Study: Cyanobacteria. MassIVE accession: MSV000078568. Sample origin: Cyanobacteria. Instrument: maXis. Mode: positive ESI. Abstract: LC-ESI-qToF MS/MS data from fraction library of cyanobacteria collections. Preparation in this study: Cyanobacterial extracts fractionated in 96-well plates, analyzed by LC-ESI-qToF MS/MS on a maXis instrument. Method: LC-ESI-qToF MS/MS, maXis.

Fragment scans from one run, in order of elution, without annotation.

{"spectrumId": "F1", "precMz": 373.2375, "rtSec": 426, "mz_values": [213.033,218.085,246.138,310.167,326.090,327.191,329.062,329.163,330.189,342.187,353.265,370.229,371.156,373.234], "intensity_values": [80,69,77,89,71,72,89,72,83,97,69,74,101,999]}

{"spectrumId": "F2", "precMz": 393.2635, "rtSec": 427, "mz_values": [133.103,140.919,178.063,181.091,187.122,192.113,193.083,277.126,316.133,342.189,343.230,349.210,375.245,391.246], "intensity_values": [114,100,138,111,98,230,999,104,98,163,129,102,139,347]}

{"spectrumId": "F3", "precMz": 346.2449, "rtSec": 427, "mz_values": [145.101,146.105,147.994,151.112,155.087,157.103,159.113,263.062,297.179,308.127,313.210,344.224,344.262,346.244], "intensity_values": [158,192,158,151,148,148,182,165,161,222,158,259,168,999]}

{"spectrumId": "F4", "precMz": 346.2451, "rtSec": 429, "mz_values": [101.950,131.089,161.140,179.142,186.140,193.098,215.100,220.150,221.955,274.817,285.220,286.227,316.196,346.240], "intensity_values": [111,118,130,113,139,111,116,125,109,111,199,197,118,999]}

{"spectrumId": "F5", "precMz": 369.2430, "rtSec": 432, "mz_values": [106.081,119.081,157.101,176.140,259.163,273.990,326.155,329.222,341.201,344.167,348.211,367.142,367.225,369.239], "intensity_values": [23,20,19,20,19,18,23,18,21,18,27,19,106,999]}

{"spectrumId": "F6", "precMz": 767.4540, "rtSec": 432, "mz_values": [168.066,186.124,207.083,234.093,358.187,361.174,372.199,390.210,402.277,406.206,425.213,426.213,765.427,767.450], "intensity_values": [124,110,100,265,107,91,110,240,145,102,640,133,160,999]}

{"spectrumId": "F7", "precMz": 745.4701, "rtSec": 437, "mz_values": [174.088,190.107,217.117,234.097,257.151,258.152,339.193,340.190,355.191,385.233,386.237,401.230,402.282,742.463], "intensity_values": [108,126,131,159,115,164,513,124,181,999,292,131,195,137]}

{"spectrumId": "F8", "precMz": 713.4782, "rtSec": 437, "mz_values": [109.101,153.120,243.078,303.016,336.239,342.201,361.230,367.227,368.223,369.240,370.244,371.236,377.235,711.427], "intensity_values": [60,62,67,61,61,79,65,230,91,999,149,86,66,182]}

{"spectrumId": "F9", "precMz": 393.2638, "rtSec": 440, "mz_values": [110.030,119.090,163.063,173.128,193.110,205.171,222.003,241.115,277.174,307.193,318.228,337.147,377.257,393.263], "intensity_values": [65,73,70,64,74,88,65,88,74,104,68,62,85,999]}

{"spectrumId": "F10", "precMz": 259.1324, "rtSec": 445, "mz_values": [103.073,123.113,165.098,169.057,169.080,192.102,201.107,210.017,210.113,225.146,239.176,257.102,257.185,259.130], "intensity_values": [195,213,258,206,228,228,318,198,225,198,311,329,352,999]}

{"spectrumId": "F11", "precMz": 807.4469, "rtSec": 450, "mz_values": [179.068,217.076,229.087,355.163,386.234,400.204,415.211,430.199,447.203,464.198,470.190,474.277,805.417,807.443], "intensity_values": [139,89,89,148,125,91,99,100,151,152,160,91,168,999]}

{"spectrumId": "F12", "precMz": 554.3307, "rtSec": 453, "mz_values": [52.004,148.115,150.101,174.089,183.128,208.997,233.110,285.117,293.188,309.161,420.264,440.908,519.008,554.326], "intensity_values": [65,80,77,104,68,71,79,76,68,68,70,67,71,999]}

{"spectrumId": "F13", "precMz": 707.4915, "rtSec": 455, "mz_values": [151.114,193.084,199.148,205.085,247.173,269.229,309.219,361.235,362.233,367.220,369.237,370.243,371.163,705.418], "intensity_values": [69,162,65,69,66,117,455,225,114,124,999,310,88,81]}

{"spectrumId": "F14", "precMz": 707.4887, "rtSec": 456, "mz_values": [121.066,135.116,197.102,309.219,310.216,345.241,359.214,361.233,362.236,367.222,367.251,367.924,369.239,370.242], "intensity_values": [61,60,54,479,85,100,61,232,65,97,68,57,999,191]}

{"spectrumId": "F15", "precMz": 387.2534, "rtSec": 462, "mz_values": [220.141,223.130,259.167,260.172,263.161,299.200,300.207,301.209,317.207,341.209,342.213,370.242,385.234,387.251], "intensity_values": [96,44,343,93,49,60,999,199,102,178,53,52,81,702]}

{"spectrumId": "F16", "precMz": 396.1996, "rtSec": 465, "mz_values": [145.111,212.108,222.073,231.132,235.133,247.210,257.118,262.114,263.130,275.171,362.701,369.066,394.215,396.196], "intensity_values": [25,23,20,20,19,22,21,20,20,24,19,19,35,999]}

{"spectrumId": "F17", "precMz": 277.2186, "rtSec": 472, "mz_values": [93.069,117.072,151.007,151.149,161.130,163.153,173.133,175.146,180.945,221.153,259.202,275.114,275.161,277.215], "intensity_values": [98,97,70,85,101,79,70,122,70,118,143,252,630,999]}

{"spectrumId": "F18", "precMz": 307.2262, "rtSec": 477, "mz_values": [123.089,125.136,146.064,165.123,204.212,217.058,245.150,249.117,259.242,287.205,305.158,305.204,305.248,307.224], "intensity_values": [30,33,38,33,40,31,45,31,99,37,144,33,42,999]}

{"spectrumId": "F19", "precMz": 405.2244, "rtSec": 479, "mz_values": [97.010,105.069,207.071,209.085,221.095,249.126,250.127,313.167,327.172,328.183,346.281,371.221,403.212,405.219], "intensity_values": [49,104,50,47,106,220,81,51,127,116,49,50,69,999]}

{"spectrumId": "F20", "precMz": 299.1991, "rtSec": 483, "mz_values": [135.128,145.101,159.090,169.090,173.128,177.166,213.179,220.937,233.114,249.145,251.200,281.166,296.692,299.198], "intensity_values": [45,78,47,43,67,43,43,43,60,43,107,50,42,999]}

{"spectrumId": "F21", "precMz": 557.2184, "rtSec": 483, "mz_values": [105.070,116.054,117.056,156.139,169.101,172.115,249.117,286.039,341.192,356.899,441.285,442.138,484.197,557.213], "intensity_values": [94,290,90,90,90,576,92,98,103,115,105,143,103,999]}

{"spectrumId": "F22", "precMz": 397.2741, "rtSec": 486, "mz_values": [162.140,225.134,242.108,259.147,281.182,327.227,354.242,359.181,360.178,362.701,373.253,375.367,395.254,397.270], "intensity_values": [97,82,80,89,91,82,83,82,83,82,82,82,86,999]}

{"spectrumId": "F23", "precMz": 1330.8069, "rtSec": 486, "mz_values": [183.112,209.153,351.076,358.218,359.221,360.235,361.238,362.236,365.184,425.212,578.318,956.508,999.577,1330.806], "intensity_values": [82,91,84,361,161,999,225,115,80,78,81,82,82,237]}

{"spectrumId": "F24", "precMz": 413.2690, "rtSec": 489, "mz_values": [206.126,207.098,213.123,235.136,245.153,246.156,247.131,253.154,286.190,303.190,327.191,328.197,395.254,413.266], "intensity_values": [260,131,128,214,173,189,217,123,317,140,500,117,234,999]}

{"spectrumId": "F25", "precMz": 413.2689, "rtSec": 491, "mz_values": [206.128,207.099,207.133,208.104,245.151,246.156,247.128,263.165,287.163,288.165,325.181,345.244,395.253,413.263], "intensity_values": [119,643,97,132,116,192,538,115,410,99,110,135,360,999]}

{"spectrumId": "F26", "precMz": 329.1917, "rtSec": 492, "mz_values": [105.069,119.090,133.102,165.072,175.000,194.076,196.105,205.095,251.141,252.147,300.175,303.050,327.225,329.188], "intensity_values": [330,74,81,73,77,82,82,77,999,288,85,74,126,842]}

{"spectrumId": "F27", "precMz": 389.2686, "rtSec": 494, "mz_values": [135.078,179.065,184.075,220.143,260.174,301.178,302.181,351.208,352.209,353.202,371.256,387.182,387.256,389.264], "intensity_values": [187,178,171,250,899,999,316,504,283,168,295,933,281,823]}

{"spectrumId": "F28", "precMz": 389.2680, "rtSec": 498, "mz_values": [165.085,175.106,180.108,209.113,220.144,221.143,237.144,260.170,261.147,262.148,327.227,371.255,387.250,389.266], "intensity_values": [118,102,94,175,469,118,154,161,999,105,94,285,352,963]}

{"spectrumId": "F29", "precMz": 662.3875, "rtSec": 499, "mz_values": [99.041,146.105,226.971,285.145,360.232,366.241,412.169,516.311,579.779,592.300,594.309,628.357,660.360,662.381], "intensity_values": [109,109,109,134,239,225,113,124,124,144,146,111,122,999]}

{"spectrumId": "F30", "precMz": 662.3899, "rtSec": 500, "mz_values": [226.952,285.149,286.150,354.238,366.239,368.202,370.203,400.227,415.214,592.305,593.313,604.341,605.348,662.385], "intensity_values": [112,103,103,97,238,111,105,161,135,157,120,98,108,999]}
